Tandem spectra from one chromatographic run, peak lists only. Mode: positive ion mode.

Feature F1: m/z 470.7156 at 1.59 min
strong: 470.7156
weak: 115.0855 129.1003 147.0780 155.0830 186.1246 215.1360 283.1779 288.0936 288.1561 335.1479 336.6807 343.1794 416.1900 448.2009 464.2242 467.7064 468.2106

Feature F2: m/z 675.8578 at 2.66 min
strong: 127.0860 129.1017 155.0806 226.1174 244.1284 252.1343 380.2266
weak: 70.0648 126.0542 147.0756 156.0834 167.1165 195.1120 283.1391 283.1744 341.1813 349.1856 477.2773

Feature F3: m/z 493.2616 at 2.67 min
strong: 70.0635 98.0580 126.0527 127.0845 155.0787 167.1142 195.1088 244.1262
weak: 115.0844 129.0997 186.1199 187.1043 198.1197 226.1127 266.1090 283.1718 309.1873 380.2234

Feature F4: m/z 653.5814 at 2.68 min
strong: 70.0637 126.0524 127.0837 129.0995 155.0790 195.1089 226.1140 252.1291 283.1353 283.1707 380.2199
weak: 115.0848 167.1147 186.1200 198.1206 244.1250 266.1083 477.2685

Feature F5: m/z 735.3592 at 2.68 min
strong: 70.0633 126.0521 127.0840 129.0999 155.0786 195.1086 226.1149 244.1247 252.1301 283.1345 380.2206
weak: 110.0686 167.1137 266.1097 283.1711 380.1881 477.2698 735.3585

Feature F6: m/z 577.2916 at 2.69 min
strong: 127.0827 155.0768 252.1269 403.2076 500.2562
weak: 70.0628 126.0506 156.0800 195.1072 213.1174 226.1117 349.1771 354.6824 403.7086 451.7316 452.2339 500.7577 551.2774

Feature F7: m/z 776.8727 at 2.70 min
strong: 70.0630 127.0830 129.0982 155.0766 157.0920 195.1076 226.1121 244.1224 246.1126 283.1323 283.1684 380.2180 477.2671 574.3162 598.8063 623.3328 720.3812 776.8726

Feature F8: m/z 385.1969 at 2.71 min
strong: 70.0630 98.0564 110.0683 112.0838 115.0829 126.0515 127.0827 155.0761 167.1139 195.1068 213.1175 226.1120 252.1281 271.1438 349.1769
weak: 197.0981 253.1301 254.1161

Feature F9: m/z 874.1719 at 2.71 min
strong: 70.0626 126.0507 127.0828 129.0980 155.0764 195.1071 226.1128 244.1220 283.1320 380.2177 477.2654 608.2964 755.8425 756.3424 870.7529 871.0826 871.4199 874.1732

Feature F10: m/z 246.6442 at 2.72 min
strong: 70.0632 86.0940 95.0580 112.0844 115.0840 120.0780 140.0785 158.0882 173.0878 175.1146 197.0992 232.1350
weak: 116.0679 138.0541 152.0781 155.0779 166.0811 215.1080

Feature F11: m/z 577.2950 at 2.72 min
strong: 70.0633 127.0836 155.0779 195.1081 226.1134 252.1280 403.2099 500.2578
weak: 98.0575 126.0522 129.0988 167.1143 244.1241 283.1699 349.1781 403.7108 451.7333 500.7603

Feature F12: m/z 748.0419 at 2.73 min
strong: 70.0631 126.0518 127.0834 129.0991 155.0778 195.1083 226.1135 244.1237 252.1286 283.1334 283.1699 341.1736 380.2191 639.3041
weak: 98.0578 167.1137 266.1073 477.2636

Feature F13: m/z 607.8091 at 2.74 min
strong: 70.0631 115.0841 126.0520 127.0839 129.0986 141.0989 155.0777 169.0929 195.1079 198.1183 226.1133 243.1395 244.1247 283.1332 283.1688 341.1735 380.2181 590.3022

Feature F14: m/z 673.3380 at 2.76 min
strong: 70.0639 126.0529 127.0848 129.1004 155.0795 186.1214 195.1103 198.1212 226.1162 244.1263 252.1311 283.1368 283.1729 347.6926 349.1837 380.2233 451.2607 623.3422

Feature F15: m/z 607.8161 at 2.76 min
strong: 70.0641 115.0851 126.0534 127.0846 129.1008 141.1002 155.0792 169.0943 195.1104 226.1164 244.1269 252.1318 266.1107 283.1371 283.1725 323.1666 380.1949 380.2226

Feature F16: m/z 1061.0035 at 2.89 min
strong: 127.0815 155.0751 226.1090 252.1238 283.1292 354.1622 451.2465 786.3831 884.7617 885.0949 885.4299 924.1868 924.4376 1061.0022
weak: 341.1688 786.0510 924.6894 1022.4920

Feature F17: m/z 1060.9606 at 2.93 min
strong: 127.0760 155.0691 198.1080 226.0998 244.1105 252.1158 283.1155 297.1328 354.1477 451.2279 786.0180 786.3525 786.6880 884.7237 885.0615 885.3945 924.4015 1060.9576

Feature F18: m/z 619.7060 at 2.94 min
strong: 70.0621 115.0819 141.0967 155.0754 157.0909 169.0904 198.1157 226.1097 283.1284 323.1587 354.1630
weak: 84.0406 195.1051 243.1352 337.1368 341.1706 380.1799 539.9842

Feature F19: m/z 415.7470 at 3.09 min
strong: 197.1034 214.1300 299.2187 327.2138
weak: 70.0653 86.0949 140.0801 172.1089 195.1127 199.1415 213.1239 215.1326 247.1653 261.1625 300.2217 310.1780 311.1840 328.2159

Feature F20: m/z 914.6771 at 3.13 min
strong: 86.0958 127.0870 226.1201 244.0937 381.1770 426.1962 555.2395 670.2667 749.0699 749.4003 778.0800 778.4098 821.4219 864.1049 864.4380 889.9368 890.1901 914.6785

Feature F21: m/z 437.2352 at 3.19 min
strong: 437.2354
weak: 70.0641 84.0809 116.0706 120.0799 126.0543 129.1045 167.1170 195.1141 217.1312 227.1024 342.1826

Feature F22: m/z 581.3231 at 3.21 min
strong: 261.1632 279.1336 309.6893 327.2141
weak: 70.0649 195.1127 197.1031 199.1417 213.1384 214.1301 247.1661 280.1370 299.2195 310.1903 358.2164 358.7174 424.2673 529.3107

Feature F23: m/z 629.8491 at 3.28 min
strong: 261.1639 279.1336 280.1374 295.6919 309.6893 310.1899 311.1832 358.2151
weak: 247.1665 253.1482 301.6749 344.2209 358.7175 406.7433 407.2425 424.2653 490.7861 544.2748

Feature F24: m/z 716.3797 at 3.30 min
strong: 167.0811 185.0919 280.1654 298.1761 365.1454 383.1557 383.2645 411.2591 478.2281 496.2383 497.2415 500.3057 501.3085 514.2483 609.3210 627.3316 628.3347 716.3779

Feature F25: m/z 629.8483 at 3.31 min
strong: 261.1619 279.1331 280.1341 295.6928 309.6886 310.1909 358.2149
weak: 70.0654 247.1638 296.1937 301.6739 311.1813 344.2193 358.7173 406.7415 407.2424 424.2653 629.8453

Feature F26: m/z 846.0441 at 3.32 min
strong: 86.0953 129.1012 155.0810 226.1178 244.0930 359.1176 365.6952 381.1753 422.2365 426.1981 458.2344 555.2390 563.8110 670.2672 730.3810 813.3836 834.9111 843.4631

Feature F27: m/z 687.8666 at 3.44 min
strong: 687.8662
weak: 70.0644 155.0821 229.1534 240.1469 252.1336 268.1400 286.1750 358.1826 383.2271 434.2328 480.2836 481.2840 496.7591 536.3004 618.3104 631.3245 631.8303

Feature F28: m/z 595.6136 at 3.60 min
strong: 183.1480 187.1444 211.1446 215.1389 286.1757
weak: 70.0668 86.0959 110.0716 120.0793 169.1329 189.1230 263.1373 287.1799 314.2068 524.9514 530.2918 530.6259 562.9381

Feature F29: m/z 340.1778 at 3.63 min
strong: 89.0591 110.0717 133.0872 177.1087 197.1139 207.0563 233.0710 251.0789 277.1032 337.6698 340.1791
weak: 111.0423 144.0772 145.0196 163.0302 196.0833

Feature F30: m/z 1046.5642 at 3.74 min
strong: 438.2346 535.2874 632.3394 729.3915 730.3957 1046.5649
weak: 244.1288 341.1820 415.2319 439.2375 512.2855 536.2890 609.3395 614.3281 633.3419 731.3989 876.4593 877.4637

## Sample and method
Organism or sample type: Homo sapiens
MS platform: maXis
Preparation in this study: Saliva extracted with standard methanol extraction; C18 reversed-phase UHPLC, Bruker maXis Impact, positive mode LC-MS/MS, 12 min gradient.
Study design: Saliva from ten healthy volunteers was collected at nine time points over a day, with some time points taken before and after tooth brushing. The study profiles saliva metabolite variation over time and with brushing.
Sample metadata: extract: methanol; time: time point 2; material: saliva; treatment: after tooth brushing
Project: SEED - Saliva Metabolomics
Accession: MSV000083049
